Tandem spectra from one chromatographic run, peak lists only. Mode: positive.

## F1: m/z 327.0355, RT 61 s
strong (>30%): 91.0571 98.9838 268.9757
medium (5-30%): 73.0469 269.9760 270.9948 285.0069 289.0015
weak (<5%): 92.0560 93.0363 93.0539 105.0723 271.9913 286.0078 287.0047 303.0174

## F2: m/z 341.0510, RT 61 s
strong (>30%): 91.0571
medium (5-30%): 73.0469 285.0070
weak (<5%): 92.0557 93.0364 93.0538 105.0727 109.0673 268.9755 286.0074 287.0058 303.0177 324.9821

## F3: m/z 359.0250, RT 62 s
strong (>30%): 91.0571 359.0247
medium (5-30%): 73.0468 93.0539 342.9932 344.9712 345.9735
weak (<5%): 92.0561 92.0610 105.0723 285.0068 324.9834 343.9927 346.9724

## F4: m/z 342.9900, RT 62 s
strong (>30%): 285.0068 342.9938
medium (5-30%): 268.9755 286.0070 287.0050 303.0167 324.9834 341.0121 341.0497
weak (<5%): 269.9759 270.9930 289.0017 304.0166 325.9838 326.9602

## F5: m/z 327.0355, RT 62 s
strong (>30%): 91.0571 98.9838
medium (5-30%): 73.0469 268.9758 269.9759 270.9952 285.0069 286.0068 289.0023
weak (<5%): 92.0557 92.0609 93.0364 93.0541 105.0725 109.0672 254.9592 270.9679 271.9922 287.0062 303.0171

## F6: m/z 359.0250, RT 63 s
strong (>30%): 91.0571
medium (5-30%): 73.0469 342.9941 344.9715 345.9723 359.0240
weak (<5%): 92.0435 92.0562 93.0541 105.0724 109.0676 254.2142 285.0071 324.9823 346.9714

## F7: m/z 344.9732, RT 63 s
strong (>30%): 91.0571 344.9716
medium (5-30%): 73.0469 92.0566 93.0539 285.0060 287.0058 342.9939
weak (<5%): 93.0363 105.0724

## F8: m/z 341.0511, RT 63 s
strong (>30%): 91.0571
medium (5-30%): 73.0469 285.0070 286.0073
weak (<5%): 92.0558 93.0363 93.0539 105.0725 268.9765 287.0062 303.0175 324.9850

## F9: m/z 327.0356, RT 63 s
strong (>30%): 91.0571 98.9837
medium (5-30%): 73.0468 268.9756 269.9758 270.9960 285.0067 286.0066 289.0027
weak (<5%): 93.0364 93.0540 105.0723 254.9597 270.9692 271.9910 272.9889 287.0058 290.9989 303.0166

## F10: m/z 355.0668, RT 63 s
strong (>30%): 91.0571
medium (5-30%): 73.0468 285.0067 342.9944 344.9716
weak (<5%): 286.0081 324.9820

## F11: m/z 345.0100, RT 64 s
strong (>30%): 285.0076 287.0042 342.9931
medium (5-30%): 210.2371 268.9751 270.9717 286.0070 288.0032 324.9852 325.9849 326.9654 327.0351 330.9558 343.0502

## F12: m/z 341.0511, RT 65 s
strong (>30%): 91.0571
medium (5-30%): 73.0469 285.0069
weak (<5%): 92.0560 93.0365 93.0539 105.0723 268.9756 286.0077 287.0055 324.9839

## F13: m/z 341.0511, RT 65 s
strong (>30%): 91.0571
medium (5-30%): 73.0469 285.0069
weak (<5%): 92.0559 93.0364 93.0540 105.0726 268.9746 286.0071 287.0060

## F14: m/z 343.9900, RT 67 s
strong (>30%): 269.9744 285.0063 286.0074 287.0043 343.9946
medium (5-30%): 216.8355 225.8182 268.9741 270.9702 288.0053 289.0003 303.0166 304.0174 305.9687 324.9837 325.9826 326.9581 328.9777 342.0471

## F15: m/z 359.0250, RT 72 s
strong (>30%): 91.0571
medium (5-30%): 73.0468 342.9942 344.9713 359.0253
weak (<5%): 93.0539 285.0060 343.9947 345.9744

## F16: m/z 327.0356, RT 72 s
strong (>30%): 91.0572 98.9838
medium (5-30%): 73.0469 268.9758 269.9757 270.9949 285.0070 289.0021
weak (<5%): 93.0364 93.0541 105.0730 254.9608 271.9911 286.0077 287.0055 303.0173

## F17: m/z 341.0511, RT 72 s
strong (>30%): 91.0571
medium (5-30%): 73.0469 268.9763 285.0068
weak (<5%): 92.0608 93.0364 93.0538 105.0724 286.0073 287.0055 303.0156 324.9824

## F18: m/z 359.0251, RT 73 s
strong (>30%): 91.0572 359.0251
medium (5-30%): 73.0467 342.9947 344.9719 345.9728
weak (<5%): 92.0560 93.0362 93.0536 285.0073 343.9932 346.9691

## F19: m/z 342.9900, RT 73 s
strong (>30%): 285.0068 286.0069 342.9935
medium (5-30%): 266.9959 268.9753 269.9746 287.0037 303.0155 324.9830 325.9825 341.0125 341.0494
weak (<5%): 249.0111 270.9677 270.9925 288.0032 289.0015 326.9559 327.0338 328.9796

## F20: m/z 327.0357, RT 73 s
strong (>30%): 91.0571 98.9837
medium (5-30%): 73.0468 268.9756 269.9763 270.9953 285.0070 289.0013
weak (<5%): 92.0556 92.0608 93.0362 93.0538 105.0725 254.9602 271.9917 272.9892 286.0076 287.0047 290.0025 303.0175

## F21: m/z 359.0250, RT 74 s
strong (>30%): 91.0571 344.9704 359.0258
medium (5-30%): 73.0469 342.9937 345.9740 346.9708
weak (<5%): 56.0849 59.0848 74.0464 92.0609 93.0364 93.0540 285.0060 287.0042 343.9931

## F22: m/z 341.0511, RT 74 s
strong (>30%): 91.0572
medium (5-30%): 73.0469 268.9754 285.0070
weak (<5%): 92.0559 93.0364 93.0540 105.0726 286.0077 287.0041 324.9829

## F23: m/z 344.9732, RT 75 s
strong (>30%): 91.0571 344.9714
medium (5-30%): 73.0469 92.0564 93.0541 287.0027 342.9942
weak (<5%): 92.0609 105.0726 285.0074

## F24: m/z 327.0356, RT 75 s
strong (>30%): 91.0572 98.9838
medium (5-30%): 73.0469 93.0540 268.9757 269.9753 270.9962 285.0072 286.0073 289.0020
weak (<5%): 92.0409 93.0363 105.0724 109.0673 271.9911 287.0048

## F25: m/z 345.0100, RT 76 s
strong (>30%): 285.0080 287.0052 342.9930
medium (5-30%): 268.9755 269.9733 270.9727 286.0052 288.0020 306.0137 324.9841 326.9604 327.0316 330.9578 343.0492
weak (<5%): 196.0044

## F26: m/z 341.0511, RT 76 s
strong (>30%): 91.0571
medium (5-30%): 73.0468 285.0069
weak (<5%): 92.0558 92.0608 93.0364 93.0540 105.0724 109.0673 268.9755 286.0075 287.0050 324.9813

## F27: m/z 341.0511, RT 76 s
strong (>30%): 91.0572
medium (5-30%): 73.0469 285.0069
weak (<5%): 93.0361 93.0541 105.0725 268.9756 286.0075 287.0059 303.0152

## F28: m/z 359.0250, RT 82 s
strong (>30%): 91.0571
medium (5-30%): 73.0469 342.9939 344.9725 359.0252
weak (<5%): 92.0565 285.0063 343.9932 345.9720

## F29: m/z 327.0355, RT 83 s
strong (>30%): 91.0572 98.9838
medium (5-30%): 73.0469 268.9756 269.9764 270.9939 285.0071 286.0076 289.0023
weak (<5%): 92.0611 93.0367 93.0542 105.0726 271.9922 287.0048 303.0184

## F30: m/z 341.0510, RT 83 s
strong (>30%): 91.0571
medium (5-30%): 73.0468 285.0066
weak (<5%): 93.0362 93.0538 105.0724 268.9755 286.0067 287.0048 303.0172 324.9827

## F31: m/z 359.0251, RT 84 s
strong (>30%): 91.0571 359.0248
medium (5-30%): 73.0468 93.0540 342.9932 344.9708 345.9738 346.9717
weak (<5%): 92.0370 92.0561 343.9951

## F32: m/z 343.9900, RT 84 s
strong (>30%): 268.9743 285.0068 286.0075 287.0045 324.9825 343.9933
medium (5-30%): 124.1187 269.9747 270.9709 277.8921 288.0019 304.0189 325.9812 326.9860 342.0499

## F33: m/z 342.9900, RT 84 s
strong (>30%): 285.0069 342.9933
medium (5-30%): 268.9749 269.9758 270.9928 286.0071 287.0053 303.0175 324.9831 325.9828 341.0138 341.0505
weak (<5%): 266.9969 288.0048 289.0018 304.0161 326.9604

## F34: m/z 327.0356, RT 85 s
strong (>30%): 91.0571 98.9837
medium (5-30%): 73.0469 268.9758 269.9755 270.9950 285.0069 286.0075 289.0022
weak (<5%): 92.0559 92.0612 93.0364 93.0542 105.0726 254.9610 271.9927 287.0063 303.0164

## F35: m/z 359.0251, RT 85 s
strong (>30%): 91.0571
medium (5-30%): 73.0468 342.9939 344.9713 346.9707 359.0247
weak (<5%): 92.0560 205.2274 213.9758 343.9931 345.9742

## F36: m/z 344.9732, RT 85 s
strong (>30%): 91.0571 344.9716
medium (5-30%): 73.0469 93.0542 285.0071 287.0042 342.9934
weak (<5%): 92.0566 92.0612 93.0363 105.0725 268.9743

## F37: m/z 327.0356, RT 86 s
strong (>30%): 91.0571 98.9838
medium (5-30%): 73.0469 268.9755 269.9758 270.9914 285.0061 289.0024
weak (<5%): 92.0404 92.0611 93.0363 93.0540 105.0721 116.9938 254.9600 270.9697 271.9931 272.9886 286.0063 287.0051 303.0178

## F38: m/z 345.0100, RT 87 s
strong (>30%): 285.0059 287.0049 342.9930 345.0063
medium (5-30%): 137.0649 268.9743 269.9767 270.9706 286.0051 288.0035 324.9819 330.9554 343.0404

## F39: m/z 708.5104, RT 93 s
strong (>30%): 439.1992 495.2610 496.2657
medium (5-30%): 440.2018 551.3217
weak (<5%): 57.0703 89.0593 109.1010 279.1079 383.1403

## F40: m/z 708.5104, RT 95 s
strong (>30%): 439.1986 495.2606 496.2617
medium (5-30%): 70.0228 92.0447 253.2946 383.1365 440.2036 551.3224 582.1867
weak (<5%): 61.9500 179.8010 212.8255

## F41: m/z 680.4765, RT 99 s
strong (>30%): 439.1980 495.2603 496.2659
medium (5-30%): 92.0379 194.1083 283.2890 333.9943 383.1364 474.2321 495.5638 591.1792
weak (<5%): 89.0595 95.1271 103.0755 556.1417

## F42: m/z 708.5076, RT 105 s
strong (>30%): 439.1993 495.2606 496.2650
medium (5-30%): 383.1360 440.2014 551.3227 552.3280
weak (<5%): 57.0699 89.0597 142.9886 178.9669 226.1884 518.9669 706.8683

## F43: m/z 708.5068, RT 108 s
strong (>30%): 439.1986 495.2608 496.2642
medium (5-30%): 92.0449 383.1378 440.2043 551.3209
weak (<5%): 134.1073 156.8763 320.6607 548.3380

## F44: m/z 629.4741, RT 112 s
strong (>30%): 283.2606
medium (5-30%): 92.0377 95.0853 107.9077 107.9224 133.0844 200.9257 284.2633 307.2603 308.2619 474.3105

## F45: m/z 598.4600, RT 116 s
strong (>30%): 309.2764
medium (5-30%): 89.0593 109.0996 160.0438 260.1190 307.2601 310.2792 421.0580 451.4967

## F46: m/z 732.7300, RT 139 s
strong (>30%): 80.9477 82.9448 90.9762 206.8921 216.9203 218.9175
medium (5-30%): 66.9838 92.0376 158.9625 196.8621 198.8622 208.8896 226.9503 266.8478 394.8349 723.8157

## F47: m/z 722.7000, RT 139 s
strong (>30%): 80.9477 82.9447 90.9762 206.8923 216.9209
medium (5-30%): 158.9627 178.0006 196.8642 198.8604 208.8885 218.9183 245.0475 254.8202 266.8490 266.9468 316.1185 341.9571 565.1291 597.2435
weak (<5%): 54.9794 128.9762

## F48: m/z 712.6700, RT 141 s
strong (>30%): 80.9477 206.8924 216.9204
medium (5-30%): 82.9449 90.9763 148.9337 158.9621 196.8634 198.8605 208.8891 218.9184 239.9169 254.8204 256.8188 266.8468 285.0470

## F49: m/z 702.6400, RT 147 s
strong (>30%): 80.9477 206.8917 216.9208 256.8180
medium (5-30%): 82.9448 90.9766 96.9212 138.9048 196.8633 198.8600 208.8877 254.8213 264.8501 266.8481 390.0558 465.8364
weak (<5%): 72.0356 158.9621 369.9986 434.8335

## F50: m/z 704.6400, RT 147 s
strong (>30%): 80.9477 82.9449 206.8915
medium (5-30%): 90.9764 96.9212 196.8633 198.8607 200.8566 208.8889 216.9207 218.9176 254.8212 256.8183 258.8152 565.1370

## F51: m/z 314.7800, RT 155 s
strong (>30%): 138.9052 140.9021 196.8633 198.8603 313.1586
medium (5-30%): 142.8992 200.8572 256.8181
weak (<5%): 254.8214 258.8148 313.1228

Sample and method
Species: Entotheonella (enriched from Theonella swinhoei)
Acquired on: Q Exactive
Study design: Extracts of the marine sponge Theonella swinhoei (yellow chemotype) were compared with extracts of Entotheonella-enriched cell fractions obtained by differential centrifugation. The aim was to show which sponge natural products are associated with the Entotheonella symbiont.
Study: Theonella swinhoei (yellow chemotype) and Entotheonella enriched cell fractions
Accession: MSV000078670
